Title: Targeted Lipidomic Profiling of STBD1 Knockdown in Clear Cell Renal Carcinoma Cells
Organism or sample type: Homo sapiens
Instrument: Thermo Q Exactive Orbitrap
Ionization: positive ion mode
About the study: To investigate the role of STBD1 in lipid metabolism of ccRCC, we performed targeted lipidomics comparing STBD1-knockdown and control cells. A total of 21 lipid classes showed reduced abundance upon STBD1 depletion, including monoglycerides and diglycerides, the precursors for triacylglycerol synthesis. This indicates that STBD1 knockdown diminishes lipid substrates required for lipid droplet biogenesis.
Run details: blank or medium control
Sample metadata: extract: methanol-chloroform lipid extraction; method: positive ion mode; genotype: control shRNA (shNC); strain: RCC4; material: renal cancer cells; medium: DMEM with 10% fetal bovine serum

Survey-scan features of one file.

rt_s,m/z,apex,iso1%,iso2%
784,679.7194,7.1e4,-,-
784,895.6405,5.6e4,-,-
784,674.6449,5.4e4,-,-
784,245.1383,3.4e4,-,-
784,656.6346,2.6e4,-,-
784,863.8773,2.5e4,-,-
784,453.3981,2.4e4,-,-
786,846.5951,5.0e4,72,-
790,807.5422,1.0e5,-,-
790,686.5851,9.8e4,-,-
790,808.5449,8.6e4,48,-
790,775.5957,2.4e4,-,-
790,550.8438,1.9e4,-,-
792,817.7164,2.3e5,53,16
792,395.9072,1.7e5,-,-
792,250.1777,7.9e4,-,-
792,621.7021,7.2e4,-,-
792,252.2038,4.9e4,-,-
792,409.9310,4.2e4,67,-
792,685.5513,4.1e4,-,-
792,492.8847,3.4e4,-,-
792,211.1692,3.0e4,-,-
792,611.1851,3.0e4,-,-
792,328.3213,2.6e4,-,-
792,272.9445,2.5e4,-,-
792,482.8560,2.4e4,-,-
792,672.5273,2.4e4,-,-
792,478.8442,2.4e4,-,-
792,325.2374,2.2e4,-,-
792,220.1331,2.1e4,-,-
792,618.8320,2.1e4,-,-
792,915.2532,1.9e4,-,-
792,383.2793,1.9e4,-,-
794,413.2665,1.2e5,-,-
794,891.2340,6.1e4,-,-
794,834.7188,4.7e4,59,-
794,422.3031,4.4e4,-,-
794,680.7228,4.3e4,-,-
794,356.9096,3.9e4,-,-
794,346.8807,2.8e4,-,-
